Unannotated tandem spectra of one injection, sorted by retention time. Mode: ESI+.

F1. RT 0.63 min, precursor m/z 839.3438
m/z = 464.3671, rel_int = 999
m/z = 463.3641, rel_int = 873
m/z = 453.1672, rel_int = 284
m/z = 839.3361, rel_int = 70
m/z = 425.1345, rel_int = 69
m/z = 88.1128, rel_int = 31

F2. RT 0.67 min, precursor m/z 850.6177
m/z = 475.3633, rel_int = 999
m/z = 850.6180, rel_int = 177
m/z = 376.2596, rel_int = 105

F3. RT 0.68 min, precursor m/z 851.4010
m/z = 437.1927, rel_int = 999
m/z = 851.4009, rel_int = 365
m/z = 476.3690, rel_int = 135
m/z = 475.3664, rel_int = 88

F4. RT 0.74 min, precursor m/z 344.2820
m/z = 327.0795, rel_int = 999
m/z = 327.0081, rel_int = 398
m/z = 344.2789, rel_int = 355
m/z = 98.9848, rel_int = 175
m/z = 174.9921, rel_int = 137
m/z = 250.9992, rel_int = 131
m/z = 327.2043, rel_int = 91
m/z = 88.1135, rel_int = 59
m/z = 233.0360, rel_int = 57
m/z = 215.0232, rel_int = 54
m/z = 85.0281, rel_int = 48
m/z = 285.2009, rel_int = 38
m/z = 153.0689, rel_int = 30
m/z = 228.0967, rel_int = 29

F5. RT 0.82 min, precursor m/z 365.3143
m/z = 365.3134, rel_int = 999
m/z = 292.2258, rel_int = 121
m/z = 123.1174, rel_int = 56
m/z = 226.1772, rel_int = 38
m/z = 348.2833, rel_int = 17
m/z = 156.1009, rel_int = 10
m/z = 222.0881, rel_int = 8
m/z = 305.1693, rel_int = 8
m/z = 59.0642, rel_int = 6
m/z = 347.2318, rel_int = 5

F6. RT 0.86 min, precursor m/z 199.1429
m/z = 199.1457, rel_int = 999
m/z = 157.0995, rel_int = 516
m/z = 98.9780, rel_int = 485
m/z = 157.9715, rel_int = 389
m/z = 158.0107, rel_int = 299
m/z = 140.0049, rel_int = 215
m/z = 157.9822, rel_int = 199
m/z = 115.0504, rel_int = 195
m/z = 138.9692, rel_int = 119
m/z = 98.9629, rel_int = 109
m/z = 157.0787, rel_int = 101
m/z = 123.0824, rel_int = 89
m/z = 116.9469, rel_int = 87
m/z = 140.0670, rel_int = 72

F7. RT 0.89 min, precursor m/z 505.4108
m/z = 505.4084, rel_int = 999
m/z = 425.3638, rel_int = 157
m/z = 408.3458, rel_int = 133
m/z = 88.1143, rel_int = 125
m/z = 445.2655, rel_int = 44
m/z = 488.2801, rel_int = 39
m/z = 105.0711, rel_int = 25
m/z = 445.1821, rel_int = 21
m/z = 422.2503, rel_int = 21
m/z = 403.1889, rel_int = 15
m/z = 105.0667, rel_int = 14
m/z = 137.0574, rel_int = 12
m/z = 470.3281, rel_int = 11
m/z = 404.2368, rel_int = 10

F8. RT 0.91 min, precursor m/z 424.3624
m/z = 239.1487, rel_int = 999
m/z = 407.3444, rel_int = 342
m/z = 325.2833, rel_int = 252
m/z = 383.1625, rel_int = 195
m/z = 88.1136, rel_int = 190
m/z = 337.1863, rel_int = 183
m/z = 133.0842, rel_int = 168
m/z = 102.1307, rel_int = 151
m/z = 89.0592, rel_int = 141
m/z = 407.3234, rel_int = 121
m/z = 319.1559, rel_int = 107
m/z = 195.1254, rel_int = 84
m/z = 59.0656, rel_int = 61
m/z = 101.0574, rel_int = 60

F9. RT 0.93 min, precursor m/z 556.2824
m/z = 511.2234, rel_int = 999
m/z = 556.2815, rel_int = 648
m/z = 371.2297, rel_int = 258
m/z = 393.1428, rel_int = 229
m/z = 433.1789, rel_int = 84
m/z = 133.0849, rel_int = 60
m/z = 539.4186, rel_int = 51
m/z = 119.0869, rel_int = 46
m/z = 230.2461, rel_int = 34
m/z = 327.2089, rel_int = 32
m/z = 177.1126, rel_int = 26
m/z = 457.2611, rel_int = 23
m/z = 380.1479, rel_int = 21

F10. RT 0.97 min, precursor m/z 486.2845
m/z = 486.2832, rel_int = 999
m/z = 100.1132, rel_int = 133
m/z = 88.1140, rel_int = 125
m/z = 426.1924, rel_int = 33
m/z = 100.1305, rel_int = 27
m/z = 371.1589, rel_int = 10
m/z = 367.2455, rel_int = 10

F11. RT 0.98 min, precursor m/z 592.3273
m/z = 592.3295, rel_int = 999
m/z = 88.1143, rel_int = 241
m/z = 230.2493, rel_int = 120
m/z = 512.4222, rel_int = 102
m/z = 451.2932, rel_int = 87
m/z = 534.3451, rel_int = 16
m/z = 495.3958, rel_int = 16
m/z = 574.2996, rel_int = 9
m/z = 533.2478, rel_int = 8
m/z = 512.3948, rel_int = 8
m/z = 492.2828, rel_int = 8

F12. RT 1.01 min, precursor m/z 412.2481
m/z = 412.2530, rel_int = 999
m/z = 100.1136, rel_int = 814
m/z = 339.2173, rel_int = 346
m/z = 88.1131, rel_int = 299
m/z = 325.2863, rel_int = 207
m/z = 371.1591, rel_int = 132
m/z = 83.0868, rel_int = 94
m/z = 395.3915, rel_int = 88
m/z = 394.1756, rel_int = 81
m/z = 102.1294, rel_int = 62
m/z = 395.2804, rel_int = 49
m/z = 395.2504, rel_int = 39
m/z = 377.3060, rel_int = 38
m/z = 224.0852, rel_int = 37

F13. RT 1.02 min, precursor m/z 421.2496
m/z = 421.2437, rel_int = 999
m/z = 376.2566, rel_int = 696
m/z = 256.9995, rel_int = 291
m/z = 59.0636, rel_int = 287
m/z = 338.9684, rel_int = 233
m/z = 326.0396, rel_int = 128
m/z = 256.9661, rel_int = 77
m/z = 300.9937, rel_int = 70
m/z = 380.1144, rel_int = 60
m/z = 301.0441, rel_int = 54
m/z = 198.9597, rel_int = 53
m/z = 285.1525, rel_int = 49
m/z = 302.1880, rel_int = 47
m/z = 292.2010, rel_int = 46

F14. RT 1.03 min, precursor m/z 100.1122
m/z = 55.0577, rel_int = 999
m/z = 100.1147, rel_int = 974
m/z = 83.0878, rel_int = 834
m/z = 53.0445, rel_int = 57
m/z = 58.0700, rel_int = 32

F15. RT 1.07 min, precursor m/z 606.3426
m/z = 606.3496, rel_int = 999
m/z = 547.2210, rel_int = 677
m/z = 88.1127, rel_int = 361
m/z = 367.1861, rel_int = 143
m/z = 526.4409, rel_int = 93
m/z = 264.0639, rel_int = 88
m/z = 589.2075, rel_int = 66
m/z = 550.2586, rel_int = 64
m/z = 102.1260, rel_int = 41
m/z = 367.2068, rel_int = 39
m/z = 184.0721, rel_int = 37
m/z = 575.1414, rel_int = 32
m/z = 571.2993, rel_int = 32
m/z = 553.2839, rel_int = 32

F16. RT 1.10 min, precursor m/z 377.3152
m/z = 256.9644, rel_int = 999
m/z = 377.3187, rel_int = 304
m/z = 304.2236, rel_int = 106
m/z = 317.0165, rel_int = 73
m/z = 261.0385, rel_int = 38
m/z = 238.1810, rel_int = 37
m/z = 98.9761, rel_int = 34
m/z = 217.0519, rel_int = 28
m/z = 274.9752, rel_int = 27
m/z = 123.1157, rel_int = 21

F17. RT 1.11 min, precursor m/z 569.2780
m/z = 184.0726, rel_int = 999
m/z = 185.0756, rel_int = 237
m/z = 551.3322, rel_int = 98
m/z = 569.2838, rel_int = 50
m/z = 124.9981, rel_int = 43
m/z = 86.0964, rel_int = 23

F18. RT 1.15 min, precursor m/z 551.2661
m/z = 551.2672, rel_int = 999
m/z = 534.2617, rel_int = 154
m/z = 59.0632, rel_int = 100
m/z = 478.3230, rel_int = 64
m/z = 413.3223, rel_int = 48
m/z = 119.0843, rel_int = 38
m/z = 301.1401, rel_int = 25
m/z = 434.2591, rel_int = 24
m/z = 265.1123, rel_int = 21
m/z = 492.2845, rel_int = 18
m/z = 549.5677, rel_int = 16
m/z = 549.5280, rel_int = 16
m/z = 400.1778, rel_int = 13
m/z = 400.1994, rel_int = 13

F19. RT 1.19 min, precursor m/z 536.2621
m/z = 519.2396, rel_int = 999
m/z = 105.0696, rel_int = 269
m/z = 415.0294, rel_int = 151
m/z = 476.3160, rel_int = 144
m/z = 413.1654, rel_int = 118
m/z = 281.0452, rel_int = 111
m/z = 184.0747, rel_int = 101
m/z = 133.0640, rel_int = 88
m/z = 399.1686, rel_int = 74
m/z = 478.2684, rel_int = 72
m/z = 450.2538, rel_int = 70
m/z = 326.9684, rel_int = 60
m/z = 119.0473, rel_int = 59
m/z = 500.9100, rel_int = 55

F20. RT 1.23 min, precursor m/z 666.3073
m/z = 666.3132, rel_int = 999
m/z = 367.1989, rel_int = 126
m/z = 550.2632, rel_int = 95
m/z = 606.3016, rel_int = 77
m/z = 503.1847, rel_int = 75
m/z = 606.2773, rel_int = 63
m/z = 184.0721, rel_int = 40
m/z = 606.2566, rel_int = 30
m/z = 648.4030, rel_int = 25
m/z = 507.3053, rel_int = 22
m/z = 104.1085, rel_int = 16
m/z = 503.2133, rel_int = 11
m/z = 192.9586, rel_int = 7
m/z = 547.2052, rel_int = 6

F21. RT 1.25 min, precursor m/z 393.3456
m/z = 376.2600, rel_int = 999
m/z = 393.3474, rel_int = 329
m/z = 320.2584, rel_int = 54
m/z = 302.1852, rel_int = 54
m/z = 293.1857, rel_int = 37
m/z = 375.0616, rel_int = 29
m/z = 150.0285, rel_int = 25
m/z = 123.1166, rel_int = 24
m/z = 275.1741, rel_int = 22

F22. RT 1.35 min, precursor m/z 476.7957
m/z = 205.1309, rel_int = 999
m/z = 285.2357, rel_int = 981
m/z = 414.8720, rel_int = 947
m/z = 354.9128, rel_int = 876
m/z = 355.0219, rel_int = 876
m/z = 432.2333, rel_int = 725
m/z = 416.9739, rel_int = 712
m/z = 199.1262, rel_int = 656
m/z = 86.0996, rel_int = 539
m/z = 416.9091, rel_int = 475
m/z = 294.8745, rel_int = 399
m/z = 231.1184, rel_int = 353
m/z = 88.1136, rel_int = 218

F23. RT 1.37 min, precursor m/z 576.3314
m/z = 576.3297, rel_int = 999
m/z = 88.1138, rel_int = 240
m/z = 496.4227, rel_int = 186
m/z = 533.2261, rel_int = 149
m/z = 479.3939, rel_int = 126
m/z = 435.2548, rel_int = 102
m/z = 435.3112, rel_int = 76
m/z = 559.3798, rel_int = 43
m/z = 487.2214, rel_int = 37
m/z = 479.1978, rel_int = 21
m/z = 364.2641, rel_int = 20
m/z = 164.0099, rel_int = 20
m/z = 455.1972, rel_int = 18
m/z = 531.1634, rel_int = 15

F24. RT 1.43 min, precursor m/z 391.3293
m/z = 149.0232, rel_int = 999
m/z = 391.3311, rel_int = 310
m/z = 167.0341, rel_int = 120
m/z = 318.2400, rel_int = 86
m/z = 279.1590, rel_int = 73
m/z = 71.0876, rel_int = 31
m/z = 121.0291, rel_int = 21
m/z = 261.1483, rel_int = 20

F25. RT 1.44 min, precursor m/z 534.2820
m/z = 534.2866, rel_int = 999
m/z = 489.2281, rel_int = 310
m/z = 105.0710, rel_int = 82
m/z = 249.1133, rel_int = 80
m/z = 369.1649, rel_int = 70
m/z = 454.4000, rel_int = 47
m/z = 517.2891, rel_int = 41
m/z = 475.2245, rel_int = 31
m/z = 435.3686, rel_int = 30
m/z = 352.1954, rel_int = 24
m/z = 293.1067, rel_int = 20
m/z = 119.0488, rel_int = 19
m/z = 397.0441, rel_int = 18
m/z = 293.1405, rel_int = 18

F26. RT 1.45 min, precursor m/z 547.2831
m/z = 547.2786, rel_int = 999
m/z = 530.3750, rel_int = 897
m/z = 184.0739, rel_int = 192
m/z = 404.2354, rel_int = 142
m/z = 59.0632, rel_int = 130
m/z = 292.2366, rel_int = 103
m/z = 403.2369, rel_int = 62
m/z = 248.2082, rel_int = 62
m/z = 529.3664, rel_int = 59
m/z = 133.0862, rel_int = 58
m/z = 291.2312, rel_int = 52
m/z = 383.1402, rel_int = 47
m/z = 185.0782, rel_int = 45
m/z = 247.2030, rel_int = 40

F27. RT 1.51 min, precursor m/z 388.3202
m/z = 388.3205, rel_int = 999
m/z = 88.1134, rel_int = 926
m/z = 371.3197, rel_int = 400
m/z = 129.0549, rel_int = 331
m/z = 371.2223, rel_int = 244
m/z = 371.2350, rel_int = 174
m/z = 147.0665, rel_int = 156
m/z = 59.0641, rel_int = 103
m/z = 269.2515, rel_int = 99
m/z = 259.1919, rel_int = 97
m/z = 329.1619, rel_int = 92
m/z = 111.0470, rel_int = 83
m/z = 101.0607, rel_int = 78
m/z = 255.2351, rel_int = 54

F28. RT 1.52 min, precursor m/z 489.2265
m/z = 489.2257, rel_int = 999
m/z = 472.3318, rel_int = 133
m/z = 407.2000, rel_int = 124
m/z = 105.0709, rel_int = 123
m/z = 367.1997, rel_int = 101
m/z = 471.2448, rel_int = 95
m/z = 429.0163, rel_int = 91
m/z = 181.0819, rel_int = 83
m/z = 59.0627, rel_int = 70
m/z = 211.0647, rel_int = 68
m/z = 293.1080, rel_int = 60
m/z = 373.2128, rel_int = 51
m/z = 163.1130, rel_int = 45
m/z = 119.0507, rel_int = 38

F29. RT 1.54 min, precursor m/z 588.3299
m/z = 588.3317, rel_int = 999
m/z = 528.1651, rel_int = 154
m/z = 100.1139, rel_int = 87
m/z = 489.2305, rel_int = 74
m/z = 369.1763, rel_int = 61
m/z = 544.1039, rel_int = 50
m/z = 440.1587, rel_int = 37
m/z = 367.1983, rel_int = 31
m/z = 571.2412, rel_int = 30
m/z = 482.1783, rel_int = 29
m/z = 447.3073, rel_int = 21
m/z = 184.0752, rel_int = 18
m/z = 413.2948, rel_int = 14
m/z = 447.2939, rel_int = 13

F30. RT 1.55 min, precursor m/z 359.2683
m/z = 342.0963, rel_int = 999
m/z = 359.2677, rel_int = 853
m/z = 59.0632, rel_int = 306
m/z = 257.9621, rel_int = 132
m/z = 342.1522, rel_int = 125
m/z = 88.1128, rel_int = 109
m/z = 256.9580, rel_int = 89
m/z = 341.2498, rel_int = 79
m/z = 152.0642, rel_int = 59
m/z = 248.0524, rel_int = 51
m/z = 298.9600, rel_int = 40
m/z = 299.2090, rel_int = 37
m/z = 342.2344, rel_int = 30
m/z = 342.2944, rel_int = 30

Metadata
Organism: Mus musculus
Sample: genotype: db/m; enos background: +/+; health: control; material: retina
Project: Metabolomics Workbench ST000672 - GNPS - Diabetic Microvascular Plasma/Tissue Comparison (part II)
